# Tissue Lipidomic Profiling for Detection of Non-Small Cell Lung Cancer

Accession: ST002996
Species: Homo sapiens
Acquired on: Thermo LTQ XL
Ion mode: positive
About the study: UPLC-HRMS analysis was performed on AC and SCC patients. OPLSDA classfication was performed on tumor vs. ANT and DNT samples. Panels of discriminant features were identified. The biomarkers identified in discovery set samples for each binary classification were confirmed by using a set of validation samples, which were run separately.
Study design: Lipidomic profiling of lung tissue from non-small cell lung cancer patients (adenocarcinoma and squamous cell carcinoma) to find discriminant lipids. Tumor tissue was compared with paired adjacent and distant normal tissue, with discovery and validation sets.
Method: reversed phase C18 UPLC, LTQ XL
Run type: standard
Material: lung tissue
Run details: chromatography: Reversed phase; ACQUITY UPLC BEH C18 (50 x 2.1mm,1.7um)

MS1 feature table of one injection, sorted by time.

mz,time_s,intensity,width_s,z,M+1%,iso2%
522.6316,633,7.5e3,14,1,32,-
522.5397,633,4.1e3,16,-,-,-
130.6500,633,4.0e3,19,-,-,-
133.1039,633,2.9e3,89,-,-,-
163.1227,633,2.3e3,24,-,-,-
197.2877,633,2.0e3,21,-,-,-
88.5713,633,1.9e3,67,-,-,-
370.2928,633,1.9e3,21,-,-,-
306.2407,633,1.7e3,57,-,-,-
199.2823,635,5.8e3,31,-,-,-
273.4881,635,5.5e3,57,-,-,-
205.1175,635,4.8e3,12,-,-,-
177.1008,635,2.1e3,72,-,-,-
288.9196,635,1.9e3,33,-,-,-
188.1271,635,1.8e3,55,-,-,-
53.5363,635,1.7e3,134,-,-,-
278.9361,635,1.7e3,24,-,-,-
58.0675,635,1.5e3,16,-,-,-
60.4359,635,1.3e3,89,-,-,-
1230.0228,638,2.7e3,29,-,-,-
118.1215,638,2.0e3,14,-,-,-
117.1455,638,1.2e3,24,-,-,-
429.7682,640,4.3e3,17,-,-,-
96.0466,642,6.2e3,28,-,-,-
212.1500,642,3.8e3,38,-,-,-
96.0796,642,1.9e3,33,-,-,-
161.0710,642,1.6e3,29,-,-,-
125.1060,645,1.5e3,17,-,-,-
54.0077,645,1.3e3,26,-,-,-
97.0386,647,2.7e3,48,-,-,-
152.9459,647,2.7e3,28,-,-,-
151.0342,647,1.6e3,17,-,-,-
197.2930,647,1.6e3,63,-,-,-
177.0058,647,1.6e3,24,-,-,-
190.1231,647,1.4e3,29,-,-,-
283.8329,647,1.1e3,38,-,-,-
96.0432,650,5.1e3,22,-,-,-
112.0493,650,3.1e3,21,-,-,-
437.3470,650,2.7e3,57,-,-,-
382.3292,650,1.5e3,48,-,-,-
144.9810,652,7.2e3,12,-,-,-
174.1279,652,1.7e3,26,-,-,-
221.0588,652,1.6e3,22,-,-,-
196.1542,654,2.3e3,24,-,-,-
218.1393,654,2.1e3,14,-,-,-
172.1510,654,1.9e3,87,-,-,-
275.2751,654,1.6e3,36,-,-,-
289.2253,654,1.5e3,14,-,-,-
186.9794,654,1.3e3,29,-,-,-
280.1636,657,3.5e3,67,-,-,-
136.0743,657,1.9e3,51,-,-,-
158.0803,657,1.4e3,17,-,-,-
384.3536,659,3.6e3,40,-,-,-
116.1057,659,2.2e3,43,-,-,-
132.0020,659,1.9e3,180,-,-,-
286.2363,659,1.6e3,17,-,-,-
149.0219,659,1.5e3,72,-,-,-
130.1215,659,1.3e3,51,-,-,-
199.2855,662,5.1e3,22,-,-,-
170.0658,662,2.3e3,29,-,-,-
383.3958,662,1.9e3,55,-,-,-
596.5912,664,1.3e4,24,1,48,-
797.1359,664,3.5e3,60,-,-,-
318.2976,664,2.7e3,108,-,-,-
97.0749,664,1.8e3,34,-,-,-
386.3547,664,1.7e3,26,-,-,-
315.7350,664,1.6e3,12,-,-,-
199.2747,664,1.2e3,39,-,-,-
457.4371,666,2.9e3,34,-,-,-
143.1167,666,2.7e3,39,-,-,-
597.6041,666,2.3e3,17,-,-,-
121.1251,666,1.9e3,43,-,-,-
197.0252,666,1.0e3,24,-,-,-
122.0951,669,3.4e3,14,-,-,-
199.2897,669,2.0e3,22,-,-,-
431.4130,669,2.0e3,43,-,-,-
350.2641,669,1.6e3,27,-,-,-
132.0642,669,1.3e3,36,-,-,-
401.3753,669,1.2e3,17,-,-,-
144.1373,669,9.2e2,31,-,-,-
144.1011,671,3.9e3,17,-,-,-
199.2920,671,3.4e3,17,-,-,-
199.2951,671,2.6e3,14,-,-,-
125.0697,671,2.4e3,132,-,-,-
338.3322,671,1.6e3,14,-,-,-
61.0647,671,1.3e3,12,-,-,-
339.3415,674,3.2e3,43,-,-,-
164.1437,674,2.5e3,24,-,-,-
119.0883,674,1.4e3,31,-,-,-
182.9837,674,1.3e3,55,-,-,-
231.1147,674,1.3e3,41,-,-,-
53.5331,676,1.1e3,27,-,-,-
279.0910,676,1.1e3,29,-,-,-
197.3716,678,7.4e3,41,-,-,-
84.0813,678,6.6e3,14,-,-,-
274.2750,678,5.7e3,36,-,-,-
429.7453,678,3.3e3,12,-,-,-
102.0929,678,3.2e3,17,-,-,-
256.1765,678,2.5e3,55,-,-,-
338.3273,678,2.0e3,24,-,-,-
